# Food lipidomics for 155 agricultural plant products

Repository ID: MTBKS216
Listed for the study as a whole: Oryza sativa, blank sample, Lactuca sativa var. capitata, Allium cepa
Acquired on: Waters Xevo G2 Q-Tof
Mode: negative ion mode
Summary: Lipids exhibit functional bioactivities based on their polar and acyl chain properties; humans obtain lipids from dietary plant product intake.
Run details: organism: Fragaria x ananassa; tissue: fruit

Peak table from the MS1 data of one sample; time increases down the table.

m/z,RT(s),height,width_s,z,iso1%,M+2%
109.038,226,3.7e2,5,-,-,-
1575.075,226,1.5e2,13,-,-,-
1529.078,229,4.7e2,8,-,-,-
793.511,229,3.8e2,7,-,-,-
874.540,229,3.1e2,11,-,-,-
1527.047,229,2.9e2,8,-,-,-
152.046,229,1.0e2,10,-,-,-
134.037,229,8.8e1,7,-,-,-
816.521,232,2.2e2,4,-,-,-
1551.052,232,1.3e2,12,-,-,-
778.532,232,1.1e2,13,-,-,-
841.538,233,4.6e2,12,-,-,-
812.544,233,3.4e2,7,-,-,-
842.551,234,5.0e2,5,-,-,-
144.881,234,3.0e2,9,-,-,-
912.559,234,2.0e2,6,-,-,-
901.694,234,4.9e2,4,-,-,-
115.004,234,4.9e2,5,-,-,-
772.513,234,4.6e2,8,-,-,-
724.506,234,3.1e2,5,-,-,-
940.621,234,1.0e2,3,-,-,-
691.436,235,3.7e2,6,-,-,-
913.553,235,2.7e2,7,-,-,-
744.555,235,1.6e2,4,-,-,-
169.054,235,1.0e2,9,-,-,-
695.468,236,3.6e2,7,-,-,-
852.525,236,3.2e2,5,-,-,-
669.461,236,1.4e2,4,-,-,-
868.542,237,3.1e2,3,-,-,-
804.556,237,2.9e2,6,-,-,-
818.549,237,2.2e2,6,-,-,-
123.055,240,2.2e2,9,-,-,-
142.883,240,1.6e2,11,-,-,-
840.570,241,5.0e2,10,-,-,-
1480.033,241,3.8e2,9,-,-,-
780.475,241,1.4e2,9,-,-,-
940.521,243,1.7e2,12,-,-,-
485.281,244,1.7e2,6,-,-,-
961.610,245,4.8e2,3,-,-,-
830.565,245,2.8e2,8,-,-,-
148.050,245,1.7e2,8,-,-,-
144.882,245,2.1e2,4,-,-,-
159.976,245,1.7e2,4,-,-,-
818.543,246,4.2e2,2,-,-,-
844.567,246,3.7e2,5,-,-,-
790.510,247,2.2e2,6,-,-,-
106.041,247,2.0e2,5,-,-,-
894.559,247,1.9e2,2,-,-,-
1599.097,247,1.9e2,7,-,-,-
116.025,247,1.7e2,6,-,-,-
136.047,247,1.4e2,7,-,-,-
694.455,248,2.5e2,9,-,-,-
139.052,248,1.4e2,4,-,-,-
878.530,248,3.2e2,3,-,-,-
988.643,248,2.4e2,2,-,-,-
765.510,248,2.4e2,5,-,-,-
916.541,249,2.9e2,5,1,51,-
696.473,249,2.5e2,9,-,-,-
791.514,249,2.3e2,5,-,-,-
1497.032,249,1.4e2,3,-,-,-
137.011,249,1.3e2,20,-,-,-
754.522,249,1.1e2,5,-,-,-
699.514,249,9.1e1,3,-,-,-
774.546,249,4.7e2,4,-,-,-
697.473,249,3.6e2,3,-,-,-
1584.153,249,1.9e2,6,-,-,-
854.551,250,2.6e2,6,-,-,-
891.571,250,2.4e2,7,-,-,-
793.544,250,2.2e2,3,-,-,-
691.443,250,2.0e2,13,-,-,-
890.590,250,1.8e2,9,-,-,-
1475.096,251,4.4e2,5,-,-,-
887.584,251,3.0e2,7,-,-,-
180.836,251,2.4e2,12,-,-,-
841.566,252,2.2e2,12,-,-,-
134.035,253,4.6e2,4,-,-,-
987.629,253,2.0e2,10,-,-,-
299.196,254,1.9e2,9,-,-,-
144.057,255,1.2e2,7,-,-,-
1587.132,256,4.5e2,9,-,-,-
553.501,256,3.4e2,4,-,-,-
111.008,256,2.5e2,15,-,-,-
1456.052,256,2.3e2,5,-,-,-
123.060,256,2.0e2,5,-,-,-
150.070,256,1.0e2,8,-,-,-
671.487,257,1.3e2,8,-,-,-
693.451,259,4.8e2,17,-,-,-
1524.120,259,3.6e2,9,-,-,-
770.571,259,3.5e2,5,-,-,-
696.471,259,3.3e2,8,-,-,-
805.557,259,3.0e2,7,-,-,-
916.592,259,2.4e2,5,-,-,-
870.566,259,2.4e2,11,-,-,-
750.534,259,1.8e2,5,-,-,-
182.837,259,1.8e2,6,-,-,-
473.372,259,1.1e2,4,-,-,-
1586.139,260,4.1e2,12,-,-,-
100.937,260,2.9e2,6,-,-,-
115.004,260,4.5e2,4,-,-,-
793.538,260,3.3e2,5,-,-,-
697.482,260,2.4e2,5,-,-,-
854.532,260,2.0e2,3,-,-,-
383.354,260,1.9e2,3,-,-,-
122.036,260,1.7e2,2,-,-,-
808.553,261,5.0e2,3,-,-,-
942.551,261,3.0e2,12,-,-,-
144.879,261,2.7e2,18,-,-,-
978.521,261,1.1e2,6,-,-,-
840.452,261,1.0e2,5,-,-,-
846.575,262,4.9e2,9,-,-,-
669.450,262,4.5e2,15,-,-,-
821.551,262,4.2e2,7,-,-,-
1525.099,262,2.3e2,9,-,-,-
880.538,262,3.6e2,7,-,-,-
897.583,262,2.7e2,8,-,-,-
854.597,262,2.5e2,3,-,-,-
889.579,263,3.2e2,3,-,-,-
881.552,263,1.4e2,4,-,-,-
890.584,264,3.4e2,5,-,-,-
320.717,264,2.2e2,3,-,-,-
847.574,264,1.8e2,6,-,-,-
730.525,264,1.3e2,2,-,-,-
324.713,264,1.2e2,3,-,-,-
814.556,265,4.7e2,2,-,-,-
799.561,265,1.7e2,4,-,-,-
631.363,265,1.1e2,4,-,-,-
123.054,265,2.7e2,6,-,-,-
629.847,266,4.0e2,3,-,-,-
855.603,266,3.9e2,1,-,-,-
873.564,266,1.4e2,8,-,-,-
894.574,266,1.3e2,3,-,-,-
109.039,266,4.4e2,3,-,-,-
299.204,266,3.2e2,6,-,-,-
891.586,266,2.4e2,2,-,-,-
715.523,266,4.4e2,2,-,-,-
854.612,266,4.1e2,3,-,-,-
896.575,266,2.8e2,7,-,-,-
778.567,266,2.7e2,2,-,-,-
857.559,266,2.6e2,6,-,-,-
793.525,266,2.4e2,3,-,-,-
786.528,266,2.1e2,2,-,-,-
817.581,267,2.4e2,5,-,-,-
889.547,267,1.6e2,5,-,-,-
630.376,267,3.8e2,6,-,-,-
187.941,267,3.6e2,5,-,-,-
1582.133,267,1.8e2,4,-,-,-
142.878,267,1.4e2,3,-,-,-
1262.743,268,2.8e2,10,-,-,-
792.540,268,2.7e2,4,-,-,-
107.026,268,1.6e2,5,-,-,-
1589.169,268,3.2e2,3,-,-,-
918.568,268,2.8e2,3,-,-,-
951.522,269,3.4e2,4,-,-,-
796.539,269,1.7e2,4,-,-,-
320.720,269,1.5e2,4,-,-,-
857.536,269,1.1e2,5,-,-,-
111.006,269,1.1e2,10,-,-,-
872.570,269,4.8e2,8,-,-,-
148.051,269,2.0e2,6,-,-,-
818.584,270,3.5e2,4,-,-,-
919.572,270,1.6e2,4,-,-,-
856.540,270,4.7e2,5,-,-,-
796.559,270,4.0e2,5,-,-,-
672.466,270,3.0e2,5,-,-,-
1564.165,270,2.7e2,5,1,71,-
953.509,270,2.2e2,5,-,-,-
943.546,270,1.5e2,7,-,-,-
1262.728,271,2.8e2,2,-,-,-
670.462,271,2.4e2,3,-,-,-
892.593,271,3.7e2,6,-,-,-
142.880,271,1.5e2,3,-,-,-
645.456,271,1.1e2,4,-,-,-
696.474,272,4.8e2,6,-,-,-
754.540,272,3.5e2,4,-,-,-
819.572,272,3.3e2,4,-,-,-
191.021,272,3.2e2,9,-,-,-
566.408,272,1.9e2,5,-,-,-
797.542,272,1.7e2,6,-,-,-
843.590,273,2.7e2,8,-,-,-
109.045,273,3.4e2,4,-,-,-
845.577,273,3.1e2,4,-,-,-
842.606,273,2.8e2,5,-,-,-
715.515,273,2.1e2,5,-,-,-
1274.737,274,4.7e2,3,1,40,-
833.596,274,3.9e2,3,-,-,-
530.432,274,3.1e2,5,-,-,-
874.592,274,1.9e2,6,-,-,-
487.386,274,1.8e2,3,-,-,-
923.650,274,1.2e2,4,-,-,-
180.838,274,4.8e2,5,-,-,-
716.528,274,3.9e2,1,-,-,-
916.589,275,4.2e2,3,-,-,-
1261.726,275,4.2e2,7,-,-,-
873.587,275,3.5e2,1,-,-,-
882.560,275,3.3e2,4,-,-,-
144.881,275,2.2e2,7,-,-,-
817.587,275,2.2e2,1,-,-,-
817.533,275,1.1e2,3,-,-,-
794.544,275,4.4e2,5,-,-,-
833.615,275,2.4e2,6,-,-,-
